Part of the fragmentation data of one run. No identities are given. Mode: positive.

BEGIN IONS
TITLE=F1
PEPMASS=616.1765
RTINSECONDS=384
148.9517 8
173.1237 8
195.9554 6
293.2311 6
303.0611 6
316.9588 8
355.9799 6
440.4360 7
455.2856 6
458.1063 6
527.2152 14
528.2220 6
556.1855 8
557.1688 18
558.1649 9
595.1074 7
611.9256 8
616.1764 100
END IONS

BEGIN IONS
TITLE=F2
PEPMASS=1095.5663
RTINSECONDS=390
278.1628 8
359.0089 9
385.2737 90
386.2750 24
387.2712 9
520.6683 7
524.2679 17
525.2883 9
526.2897 100
527.2957 32
527.3985 8
529.2993 10
566.3116 13
568.3323 15
569.3434 12
570.2722 13
570.3552 8
592.2678 10
END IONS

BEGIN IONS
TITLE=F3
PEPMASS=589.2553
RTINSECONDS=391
86.1028 21
184.0730 32
187.8186 21
208.0057 29
282.2854 22
363.1448 21
385.2719 43
407.2578 39
425.2577 23
487.2227 71
503.1847 47
504.1882 27
505.2323 100
506.2366 47
521.1974 37
531.2529 52
532.2521 34
574.2665 28
END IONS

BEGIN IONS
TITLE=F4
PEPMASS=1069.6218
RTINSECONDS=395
104.1096 6
184.0721 9
502.2885 7
526.2838 6
526.3412 7
542.3218 5
544.3408 100
545.3441 36
546.3380 7
547.3601 8
548.2745 32
549.2731 5
566.3196 16
567.3315 6
568.3396 38
569.3410 18
570.2573 7
590.3135 8
END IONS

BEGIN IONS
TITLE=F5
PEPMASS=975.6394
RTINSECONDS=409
104.1054 27
184.0717 11
184.0944 7
398.2369 7
412.3551 7
478.3407 10
487.1132 7
495.0600 7
496.3396 100
497.3408 60
498.3412 11
503.3734 6
518.3239 18
522.3546 10
545.3646 9
741.4073 8
841.1364 7
932.0026 9
END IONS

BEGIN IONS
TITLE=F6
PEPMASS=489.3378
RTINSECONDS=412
104.1117 18
135.0880 11
191.9414 16
219.1314 15
236.9805 14
265.0466 12
272.9395 14
278.0006 12
297.0868 13
301.0712 14
371.1708 12
405.1652 12
421.1733 12
437.1840 16
442.1817 13
443.2022 14
468.7704 13
489.3387 100
END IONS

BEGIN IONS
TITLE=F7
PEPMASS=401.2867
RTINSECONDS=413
110.0998 10
127.0598 12
141.0013 12
153.0849 10
167.0163 8
169.0287 10
172.9485 9
187.0378 13
202.0770 12
223.9599 8
270.9627 13
296.2933 33
297.3005 12
309.7277 14
321.2055 13
340.2257 11
356.8880 14
401.2863 100
END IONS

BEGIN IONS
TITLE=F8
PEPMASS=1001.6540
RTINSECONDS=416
104.1083 13
105.1100 7
330.2281 6
349.9113 5
481.3390 8
485.2747 5
511.1779 5
518.8196 5
520.5099 5
521.3583 7
522.2529 7
522.3551 100
523.3612 35
524.3618 9
544.3329 16
545.3434 7
648.3436 5
907.3109 6
END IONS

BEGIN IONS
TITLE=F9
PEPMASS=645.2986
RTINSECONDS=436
221.1307 16
237.1087 15
283.2682 14
286.9888 77
287.0480 14
299.1526 15
305.0121 16
345.2413 17
427.1786 15
465.2352 100
466.2361 25
477.2346 15
494.2369 14
523.2385 15
526.2936 21
586.9925 14
589.4320 14
645.2935 23
END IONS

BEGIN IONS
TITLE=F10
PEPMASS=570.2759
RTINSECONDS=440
97.0279 16
111.0844 11
124.9400 13
130.0551 12
131.0841 14
162.0520 17
184.0710 12
303.0852 13
315.2128 11
341.3009 24
454.0012 12
465.2318 63
466.2411 27
467.2435 12
483.2410 100
484.2531 39
485.2501 27
500.1681 12
END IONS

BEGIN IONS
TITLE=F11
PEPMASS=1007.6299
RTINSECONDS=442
184.0706 14
254.1037 10
341.3052 29
342.3070 12
422.2674 13
464.3152 35
464.4078 9
465.3133 15
479.2350 10
481.5790 10
482.2685 10
482.3246 100
483.3238 54
484.3383 10
504.3097 13
524.3771 27
526.2891 60
527.3036 27
END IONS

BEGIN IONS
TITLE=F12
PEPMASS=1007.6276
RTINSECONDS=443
184.0749 14
331.3637 5
341.3058 27
342.3131 11
421.2663 10
439.2829 6
464.3127 14
465.3124 14
482.3240 100
483.3309 46
484.3265 18
504.3021 10
505.3040 6
524.3698 17
526.2887 43
527.2981 12
530.3267 6
906.4319 5
END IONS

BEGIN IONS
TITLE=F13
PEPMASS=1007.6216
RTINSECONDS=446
104.1067 9
341.3064 7
373.2453 4
421.2628 4
464.3132 5
482.3222 7
483.3272 5
504.3075 6
521.9074 4
524.3706 100
524.4512 4
525.2277 4
525.3749 42
526.2858 12
526.3743 12
527.2892 5
546.3546 9
573.3234 6
END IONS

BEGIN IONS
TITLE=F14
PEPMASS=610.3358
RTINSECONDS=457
85.0310 11
113.1092 14
115.0348 15
159.0586 12
172.0766 11
180.9070 10
209.1890 10
227.1936 13
243.9439 11
277.2091 10
292.1023 11
354.3018 13
356.2615 10
425.3263 100
426.3349 49
449.2380 15
511.2053 13
546.2452 10
END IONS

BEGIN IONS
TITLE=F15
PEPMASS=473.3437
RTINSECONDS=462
109.0655 11
132.0211 14
135.0001 12
142.9458 10
156.1373 11
173.1340 12
195.1074 15
204.9580 12
229.1088 15
251.0453 10
313.0564 20
339.2801 11
351.7764 12
359.2499 10
372.2818 11
375.2063 12
403.8694 12
473.3427 100
END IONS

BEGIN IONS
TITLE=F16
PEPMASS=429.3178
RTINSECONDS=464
86.0107 9
95.0914 11
109.0988 9
122.0287 8
155.0094 7
168.0533 8
173.0453 7
181.1101 7
186.9074 9
189.0960 7
215.9941 7
256.0943 7
278.0900 9
279.1120 9
324.3240 15
369.2049 8
427.2778 7
429.3193 100
END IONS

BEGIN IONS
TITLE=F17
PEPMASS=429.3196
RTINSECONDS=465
90.9771 10
107.9662 8
126.1363 9
132.0123 9
134.9981 10
153.1270 8
153.9966 8
198.1350 9
215.1655 8
290.1184 7
291.0944 10
306.1111 8
309.3156 8
324.3297 10
337.0110 7
339.8524 8
343.2175 8
429.3194 100
END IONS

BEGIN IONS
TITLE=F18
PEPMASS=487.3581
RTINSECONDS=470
95.0836 8
123.1158 6
160.9883 8
164.9189 8
203.1324 6
217.9558 8
218.0761 7
230.2718 6
235.1357 10
250.9069 7
284.0754 5
296.8126 8
306.1870 5
317.0082 8
356.2160 8
366.3076 5
427.2160 5
487.3613 100
END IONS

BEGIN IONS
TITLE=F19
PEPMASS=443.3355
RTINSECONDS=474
109.1032 10
121.1040 8
163.1123 10
179.1814 11
181.1257 17
226.1494 18
229.0523 10
232.0132 8
237.1524 8
248.9685 9
266.1745 9
282.2797 9
296.2383 8
343.1956 8
351.1998 8
358.7915 8
399.2516 8
443.3355 100
END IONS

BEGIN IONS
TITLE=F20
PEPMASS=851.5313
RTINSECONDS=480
81.0675 10
133.1014 15
182.0904 13
184.0732 100
185.0800 10
262.1740 11
288.9373 11
290.1852 12
298.9224 10
328.1793 11
335.1408 13
381.2023 12
451.3069 10
666.5346 12
671.5021 10
806.3241 11
808.0064 16
851.5402 30
END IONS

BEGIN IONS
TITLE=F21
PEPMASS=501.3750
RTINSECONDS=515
98.9821 11
140.0682 9
169.0805 9
181.1181 13
205.0465 10
219.1726 9
219.1991 12
237.1091 10
244.0462 11
271.1232 15
324.2589 10
343.1949 11
353.2137 9
382.7528 17
415.2707 10
441.1665 10
463.5472 10
501.3774 100
END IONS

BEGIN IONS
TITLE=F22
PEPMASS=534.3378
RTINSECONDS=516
115.0219 13
127.1158 16
143.0124 16
150.8598 13
222.1110 15
224.1355 16
253.1918 13
254.0909 13
278.1752 27
329.2102 13
359.9816 13
364.1733 13
366.1821 13
422.2133 41
423.2187 25
490.4090 13
520.4645 13
534.3390 100
END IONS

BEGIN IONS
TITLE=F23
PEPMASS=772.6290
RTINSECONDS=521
85.0347 18
184.0731 55
201.8429 17
252.2682 49
253.2754 20
264.2704 100
282.2797 26
385.2734 45
388.2713 21
562.5522 27
574.5603 60
575.5569 30
576.5660 50
592.5657 83
593.5834 35
594.5557 25
754.6153 38
755.6179 23
END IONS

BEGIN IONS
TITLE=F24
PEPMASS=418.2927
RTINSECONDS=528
105.0693 19
125.0223 14
127.0845 15
137.0591 16
141.0887 18
145.0499 14
157.1003 18
159.1174 14
216.9154 18
281.1849 17
304.1487 14
306.1702 35
308.1801 18
308.2987 14
321.1487 16
374.0603 16
416.2418 20
418.2929 100
END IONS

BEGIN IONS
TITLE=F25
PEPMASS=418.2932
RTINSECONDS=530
85.0329 15
109.0616 10
115.0562 11
171.0690 8
184.8263 8
213.1205 10
234.1130 9
236.1278 7
248.9024 11
292.1907 9
306.1683 8
321.1407 14
359.2583 8
362.2334 9
376.2591 10
379.3114 6
416.2841 9
418.2956 100
END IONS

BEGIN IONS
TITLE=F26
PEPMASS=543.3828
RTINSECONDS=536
107.0918 11
185.0744 13
209.1137 13
213.1110 13
225.0765 10
235.1719 14
256.2657 13
284.3028 10
339.9465 10
355.1882 14
357.0789 12
367.2032 13
383.2499 9
400.1543 11
538.9692 10
540.5451 12
540.8630 13
543.3796 100
END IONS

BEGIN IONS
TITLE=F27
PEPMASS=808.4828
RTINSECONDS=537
80.9223 10
107.0877 9
117.0903 9
155.8715 9
164.0074 19
183.0302 9
184.0739 100
185.0744 19
194.1144 10
621.5557 9
623.5090 9
624.5007 23
671.4974 21
672.5056 12
769.4808 20
804.5466 16
806.5715 10
808.4869 49
END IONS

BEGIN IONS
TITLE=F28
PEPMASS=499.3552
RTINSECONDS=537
116.0751 11
173.0632 10
191.1788 13
208.1346 19
209.0476 11
236.1239 14
237.1208 12
297.1855 11
298.2797 12
317.1917 11
335.0311 13
335.2149 38
336.2312 12
442.2929 18
478.3074 11
496.5638 14
496.8251 13
499.3558 100
END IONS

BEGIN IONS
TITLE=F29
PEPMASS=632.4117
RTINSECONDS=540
104.1177 11
221.0776 14
227.1303 11
269.0994 12
290.1346 16
310.1551 10
319.1174 12
387.1714 10
460.2101 10
460.2682 24
506.7959 10
572.3938 28
574.3934 10
576.3900 14
629.5760 12
630.3930 17
630.4280 12
632.4079 100
END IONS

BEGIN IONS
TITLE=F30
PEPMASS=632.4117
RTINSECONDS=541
112.1491 10
157.0802 11
234.1551 10
251.0926 31
347.0833 12
377.2387 29
460.2609 19
461.2772 14
463.2301 11
519.2767 11
521.2863 18
572.3922 21
573.3882 14
575.3560 11
576.3975 12
585.5248 10
630.3925 24
632.4105 100
END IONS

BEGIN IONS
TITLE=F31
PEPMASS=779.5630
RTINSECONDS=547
86.0980 19
146.9849 40
147.9852 11
184.0738 81
575.5114 14
577.5145 13
578.5206 12
593.4514 19
594.4525 26
597.4860 12
599.5018 25
717.4496 21
718.4363 12
721.4784 15
723.4864 17
776.5366 22
777.5132 28
779.5648 100
END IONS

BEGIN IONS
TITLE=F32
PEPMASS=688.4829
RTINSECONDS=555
117.0896 21
118.0928 11
156.9754 14
157.0987 10
184.0697 13
186.1207 32
221.1306 14
233.1711 17
271.2111 13
292.2171 16
342.1530 12
405.2926 11
430.2800 13
487.3229 14
593.5122 11
603.4131 11
685.4343 100
686.4414 35
END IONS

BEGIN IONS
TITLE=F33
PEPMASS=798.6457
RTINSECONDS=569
164.0095 29
184.0745 38
250.2507 44
262.2530 100
263.2567 38
264.2668 36
588.5685 40
600.5755 58
601.5809 25
602.5888 33
618.5793 85
619.5823 39
753.4832 21
780.6310 48
781.6349 25
795.6118 21
796.5279 33
796.6229 21
END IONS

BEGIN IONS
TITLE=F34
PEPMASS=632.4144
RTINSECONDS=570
209.0774 17
251.0913 22
263.1417 13
263.2053 11
282.1692 11
308.1476 37
332.1529 11
417.2379 13
460.2696 17
518.2669 11
521.1364 11
572.3916 20
572.4503 11
573.3950 15
576.3991 11
630.2655 11
630.3896 24
632.4098 100
END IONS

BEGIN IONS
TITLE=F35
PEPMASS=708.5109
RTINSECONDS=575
124.0751 13
184.0740 100
185.0728 27
235.1725 11
284.1426 12
291.2161 11
367.1873 11
495.2630 11
496.2731 32
551.3215 15
607.3900 22
608.4037 16
609.3951 16
649.4733 12
663.4520 27
664.4553 21
666.4601 12
706.5624 18
END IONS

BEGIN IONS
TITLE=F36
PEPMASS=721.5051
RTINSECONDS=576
121.0994 13
184.0717 100
186.1225 14
242.1339 14
297.1355 18
313.1586 15
316.1594 14
551.3300 29
553.3574 17
563.3765 13
609.3024 14
609.4089 16
658.4344 20
663.3970 13
663.4600 16
663.7042 13
685.4312 45
719.4136 14
END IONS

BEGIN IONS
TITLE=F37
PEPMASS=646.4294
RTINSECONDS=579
188.0696 7
216.1051 7
234.1461 22
241.1063 7
262.1444 8
280.1539 26
280.2033 7
283.1190 7
362.1566 9
421.2222 7
474.2826 14
534.3024 14
586.4046 24
587.4116 13
588.4100 8
590.3984 8
644.4109 8
646.4270 100
END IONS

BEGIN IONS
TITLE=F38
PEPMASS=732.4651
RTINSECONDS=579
124.8867 6
184.0731 100
185.0745 9
205.1233 6
254.1131 5
287.1494 6
306.1651 13
482.3121 6
550.3455 6
620.3316 6
672.4395 7
673.4472 8
687.4428 11
688.4354 5
689.4484 9
729.4984 7
730.5271 6
732.4634 58
END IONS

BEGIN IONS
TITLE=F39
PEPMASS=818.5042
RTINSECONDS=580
107.0489 9
148.1232 9
175.1146 10
184.0736 100
185.0724 17
186.1092 12
189.1589 10
193.0832 9
293.1698 10
334.3263 10
362.1914 9
635.5210 10
675.5282 12
676.5406 22
677.5433 14
735.5245 9
737.4288 9
818.5045 50
END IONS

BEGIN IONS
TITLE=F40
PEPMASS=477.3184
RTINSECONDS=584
120.0800 14
125.1024 14
139.0373 13
151.1579 14
153.0521 24
159.1152 12
171.0715 12
173.1133 12
178.0892 11
181.1235 12
231.0026 11
321.1808 13
365.1947 28
366.2004 15
429.2361 13
457.3538 12
475.3715 11
477.3163 100
END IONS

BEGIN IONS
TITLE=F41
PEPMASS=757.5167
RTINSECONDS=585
90.0936 11
97.0789 12
108.0837 12
117.0915 26
160.2074 10
184.0729 100
184.1131 11
186.1239 10
193.8129 10
197.1285 12
215.1487 16
244.1683 33
291.2170 23
313.1971 11
362.1627 11
698.5117 10
753.5511 20
757.5190 53
END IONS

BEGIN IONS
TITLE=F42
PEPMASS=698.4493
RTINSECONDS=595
59.9627 14
87.0451 50
139.0794 19
145.0847 32
200.1220 51
203.1279 64
204.1289 16
229.1451 42
239.0075 18
258.1596 18
279.1318 14
319.2108 24
335.2610 13
342.2012 13
474.2694 14
507.1364 17
695.9598 33
698.4449 100
END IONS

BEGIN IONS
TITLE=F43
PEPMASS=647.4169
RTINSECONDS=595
172.1364 11
181.0860 14
186.1173 11
235.1288 18
251.0908 14
253.1539 17
258.1822 11
263.1266 20
264.1292 17
281.1361 19
281.1558 15
455.7607 12
460.3256 12
535.2896 25
538.3566 16
587.3899 21
645.4477 52
647.4109 100
END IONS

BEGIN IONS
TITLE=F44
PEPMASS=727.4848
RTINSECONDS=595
117.0691 3
132.0979 3
184.0705 7
211.1716 3
240.1429 3
343.2069 4
361.2188 4
388.2401 6
477.3176 3
493.3540 5
585.4146 3
685.4370 100
686.4394 51
686.5421 3
687.4400 9
688.4351 5
705.4537 4
727.4849 13
END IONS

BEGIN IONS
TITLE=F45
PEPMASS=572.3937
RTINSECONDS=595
113.1302 12
117.0951 14
175.1093 11
195.0679 13
202.1256 18
248.1275 25
249.1436 12
264.1250 13
295.1199 12
400.2459 19
460.2665 32
461.2762 19
512.3799 17
513.3732 18
517.3582 16
561.0151 14
569.4247 29
572.3914 100
END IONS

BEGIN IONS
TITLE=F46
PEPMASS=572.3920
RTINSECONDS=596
115.0388 9
178.0921 14
185.0798 9
220.1331 25
230.1147 12
248.1309 37
266.1388 42
288.1271 11
400.2440 14
401.2451 9
460.2625 36
461.2923 10
512.3676 30
513.3651 12
513.4717 9
569.4359 13
570.4287 16
572.3898 100
END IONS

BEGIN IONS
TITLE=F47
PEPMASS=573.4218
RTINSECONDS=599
144.0817 10
184.0753 10
210.1241 10
223.0613 11
247.1067 31
248.0847 14
254.1414 10
297.1426 11
331.2302 15
359.2320 13
360.2320 17
460.2719 17
461.2341 10
461.2965 43
462.3007 10
465.2462 10
512.3683 15
573.4203 100
END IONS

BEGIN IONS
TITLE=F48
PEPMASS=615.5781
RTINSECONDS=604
87.0443 12
157.1236 16
203.1262 12
227.1391 14
229.2231 11
237.1424 12
255.2263 15
266.0893 11
316.3535 10
343.1465 11
394.1214 13
500.2920 11
511.3031 10
570.4565 12
594.4086 13
595.4268 10
612.8250 13
615.5771 100
END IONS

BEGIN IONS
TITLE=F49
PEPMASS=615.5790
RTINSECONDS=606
157.1298 13
198.1427 12
244.1606 15
248.2779 13
265.2014 9
269.2144 11
293.2473 13
324.1902 12
460.3418 16
487.3227 13
525.3820 8
594.4140 10
594.9220 10
601.3685 10
613.3359 8
613.4488 8
613.5285 8
615.5775 100
END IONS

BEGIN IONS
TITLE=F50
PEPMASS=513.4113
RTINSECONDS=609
83.8745 2
101.0615 2
117.9590 2
142.9933 2
169.1708 2
173.0321 2
179.1836 2
236.0082 2
256.2634 3
302.9190 2
331.0521 2
336.8064 2
422.6715 2
425.7258 2
480.8635 2
501.9968 2
510.4902 2
513.4129 100
END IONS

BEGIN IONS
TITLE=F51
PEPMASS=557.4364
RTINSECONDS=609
81.0693 8
87.0499 7
135.0856 7
177.1300 6
199.0590 6
254.1415 8
313.2852 8
319.1069 5
360.2606 6
402.2652 6
474.4164 6
496.3564 5
501.4268 6
513.3822 5
520.3510 6
554.3489 6
555.3564 12
557.4373 100
END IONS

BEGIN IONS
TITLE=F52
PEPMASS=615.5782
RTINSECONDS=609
185.0990 19
193.0499 10
213.0794 13
255.2328 11
265.2730 12
287.2368 13
331.2040 12
332.3228 11
348.0135 11
525.4556 11
548.1603 15
573.3629 15
610.8685 11
611.9013 18
613.2339 12
613.4182 16
613.4555 15
615.5771 100
END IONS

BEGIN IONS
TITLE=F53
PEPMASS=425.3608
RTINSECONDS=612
95.0818 3
127.1048 2
145.0836 2
169.9400 2
185.1183 2
217.9474 2
237.0972 2
245.8760 4
269.1339 2
281.8490 2
282.2840 3
311.1854 2
314.7618 2
325.3234 2
380.1560 2
385.1918 2
423.6784 2
425.3608 100
END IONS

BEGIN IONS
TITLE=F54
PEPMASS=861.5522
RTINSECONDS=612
124.9958 25
164.0099 32
184.0720 84
207.9971 22
415.1774 66
416.1837 27
417.2139 22
471.2387 74
472.2409 38
527.2998 100
528.3065 44
563.2269 59
581.2358 45
637.2972 27
731.4105 45
732.4186 23
816.4498 23
861.5479 57
END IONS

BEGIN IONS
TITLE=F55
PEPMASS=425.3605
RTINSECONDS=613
45.9380 2
102.0632 2
107.0859 2
111.0824 2
136.0927 3
145.0187 2
153.0260 2
171.0871 2
223.0537 3
263.1246 2
282.2793 2
312.9127 2
387.1719 2
393.3411 2
422.8395 2
423.1584 2
423.3407 2
425.3610 100
END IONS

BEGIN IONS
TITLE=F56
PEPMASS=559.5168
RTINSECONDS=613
161.0364 25
210.1532 25
253.1066 28
263.2633 27
271.2214 27
303.1927 22
315.2872 18
316.1773 20
326.3026 20
331.2297 22
377.1771 20
380.0974 17
515.3214 20
542.5346 18
551.0455 22
557.0627 25
557.4382 100
559.5208 99
END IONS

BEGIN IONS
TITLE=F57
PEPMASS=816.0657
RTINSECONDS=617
175.1249 22
184.0732 100
186.1250 37
215.1420 33
244.1684 26
262.1835 28
292.2274 20
374.7405 23
387.2612 21
481.5871 21
576.5403 23
647.0275 20
676.5165 20
769.4719 32
806.5652 73
807.5811 28
808.0631 20
813.3439 25
END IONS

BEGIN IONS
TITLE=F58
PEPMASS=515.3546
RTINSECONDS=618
121.1042 26
123.1179 25
153.0528 17
189.8592 15
190.1223 13
206.1578 14
209.1340 14
232.8913 15
247.8022 13
267.1670 15
275.1241 17
283.2672 22
291.7994 15
335.2134 15
397.8001 18
429.8122 17
513.4330 14
515.3511 100
END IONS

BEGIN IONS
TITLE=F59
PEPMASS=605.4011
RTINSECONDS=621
179.0690 12
193.1270 11
195.1823 12
207.0642 14
225.0729 34
226.0810 17
227.0791 12
249.1369 12
306.1413 15
386.7370 11
421.2541 17
433.2497 12
493.2820 14
496.3203 11
546.4111 11
602.4418 19
603.4006 41
605.3986 100
END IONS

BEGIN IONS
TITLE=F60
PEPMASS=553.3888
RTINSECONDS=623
128.0680 14
134.0942 11
174.0720 15
250.2496 15
255.2300 14
282.2781 13
296.2726 15
299.3148 16
302.1277 13
338.3441 13
366.3571 12
389.2596 12
439.2233 12
550.6336 58
551.3164 12
551.4122 12
551.6325 23
553.3886 100
END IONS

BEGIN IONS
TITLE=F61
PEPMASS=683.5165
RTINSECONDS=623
116.0476 26
117.0928 19
158.0986 21
183.0603 19
234.1464 29
251.0907 23
262.1440 24
306.1349 42
308.1503 100
309.1530 19
322.2042 22
400.7681 19
495.2594 19
514.3225 28
519.3726 20
519.4905 25
520.3743 39
626.4188 23
END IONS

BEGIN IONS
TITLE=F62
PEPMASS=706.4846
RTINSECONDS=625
184.0746 100
185.0767 11
186.0766 12
217.1203 10
286.0120 12
288.1118 12
290.1078 12
334.1956 13
340.2112 10
434.2835 11
534.3447 13
639.4986 18
646.4731 23
647.4700 14
703.4454 14
703.5409 12
704.4641 13
706.4903 55
END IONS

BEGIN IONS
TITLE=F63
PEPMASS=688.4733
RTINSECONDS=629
308.1469 18
342.2230 14
393.7743 16
402.1925 13
431.2477 16
471.3773 15
525.8383 16
549.4923 35
550.4835 18
560.9959 15
576.3541 18
577.3452 16
628.4528 31
632.4446 33
685.4332 29
686.4506 25
686.8344 18
688.4729 100
END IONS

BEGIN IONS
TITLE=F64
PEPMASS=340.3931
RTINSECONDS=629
126.0935 9
126.1404 9
137.8909 7
167.0008 4
224.1235 7
237.1394 8
254.2872 7
256.1291 9
265.1337 6
295.1982 8
296.2990 5
297.2990 5
340.3922 100
END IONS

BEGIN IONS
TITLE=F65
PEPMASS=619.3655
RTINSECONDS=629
129.0504 13
129.0755 14
175.1329 12
237.1547 13
261.9100 14
304.1519 24
454.2762 14
463.2899 12
473.2912 15
499.3767 12
558.0900 16
573.3563 16
574.3681 14
615.5668 12
615.9442 12
616.5786 54
617.5889 31
619.3678 100
END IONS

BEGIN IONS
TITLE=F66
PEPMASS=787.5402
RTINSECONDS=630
115.0840 15
121.0996 15
145.0668 15
145.9996 24
184.0731 37
195.2162 15
203.1554 15
593.4158 17
625.5270 19
647.5021 16
648.4910 21
649.5162 21
650.5309 20
727.5219 16
745.4814 20
785.5156 20
786.0156 41
787.5438 100
END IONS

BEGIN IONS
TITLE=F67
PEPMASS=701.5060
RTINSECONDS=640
87.0424 8
157.1205 8
161.0866 8
184.0750 35
186.1252 9
235.1568 9
459.3083 12
461.3278 8
487.3510 8
545.3802 10
584.4235 9
589.3792 12
649.4163 8
698.4511 10
698.9428 13
699.4406 8
699.4557 9
701.5074 100
END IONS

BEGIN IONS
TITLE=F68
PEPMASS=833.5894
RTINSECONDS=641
90.9392 17
115.0733 17
157.1030 15
166.0956 17
175.1313 16
184.0738 100
186.1267 30
217.9239 15
233.1650 14
447.3092 26
649.5143 55
650.5156 18
768.4995 16
769.4869 20
828.5495 20
829.5574 30
830.5608 18
833.5853 36
END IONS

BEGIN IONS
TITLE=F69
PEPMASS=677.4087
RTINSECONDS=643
157.1175 12
161.0967 13
197.1089 11
224.1830 11
243.2919 10
324.8351 11
335.1954 18
384.2433 11
429.3097 11
509.2780 11
598.3895 11
675.3243 11
675.4003 15
675.4421 12
675.4958 16
675.5316 14
675.6207 11
677.4062 100
END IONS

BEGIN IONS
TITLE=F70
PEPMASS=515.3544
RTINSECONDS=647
114.1348 9
195.0996 9
196.9337 9
227.1638 10
239.1432 11
241.1270 11
284.2670 14
293.0478 9
310.3409 10
318.7987 11
336.8025 9
381.8011 22
408.7910 9
469.3178 10
482.2780 11
512.3660 14
513.4329 11
515.3543 100
END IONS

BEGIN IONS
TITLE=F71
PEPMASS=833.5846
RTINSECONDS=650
86.0990 8
113.0833 8
124.9974 10
173.1101 9
175.1361 7
184.0739 100
186.1188 8
203.1318 8
215.1615 9
645.4831 8
646.4927 9
649.5180 14
650.5096 16
750.5774 9
764.5658 7
764.8837 8
768.4860 16
829.5566 8
END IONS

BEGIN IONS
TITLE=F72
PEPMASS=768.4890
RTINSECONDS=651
87.0475 15
120.9657 31
124.0152 11
154.0061 12
164.0083 36
175.1119 12
177.1195 12
339.1376 12
339.2902 17
341.3051 13
609.5158 20
625.5145 42
626.5186 29
631.5054 32
727.4698 13
729.4781 61
765.5835 12
768.4901 100
END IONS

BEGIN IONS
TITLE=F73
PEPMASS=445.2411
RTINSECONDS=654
121.0381 9
139.1099 15
155.0341 11
172.9851 13
196.9807 11
219.2137 13
237.0417 11
283.1448 14
299.1907 12
312.1815 13
313.1763 14
341.1869 13
353.2210 11
400.2445 10
443.2918 10
443.3270 42
443.3904 10
445.2431 100
END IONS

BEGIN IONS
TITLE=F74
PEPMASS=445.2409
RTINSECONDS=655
110.0351 24
123.0408 18
134.9978 17
139.1122 16
168.0738 19
169.0157 16
215.1359 18
303.0021 22
316.1557 25
316.1982 17
341.1967 30
353.2296 17
399.2341 30
400.2304 19
443.2627 19
443.2953 27
443.3329 28
445.2377 100
END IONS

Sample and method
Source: Mus musculus
MS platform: maXis
Method: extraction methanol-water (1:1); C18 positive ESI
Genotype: specific pathogen free
Extract: methanol-water (1:1)
Health: healthy
Sex: female
Project: 3D Germ Free and Specific Pathogen Free Mice
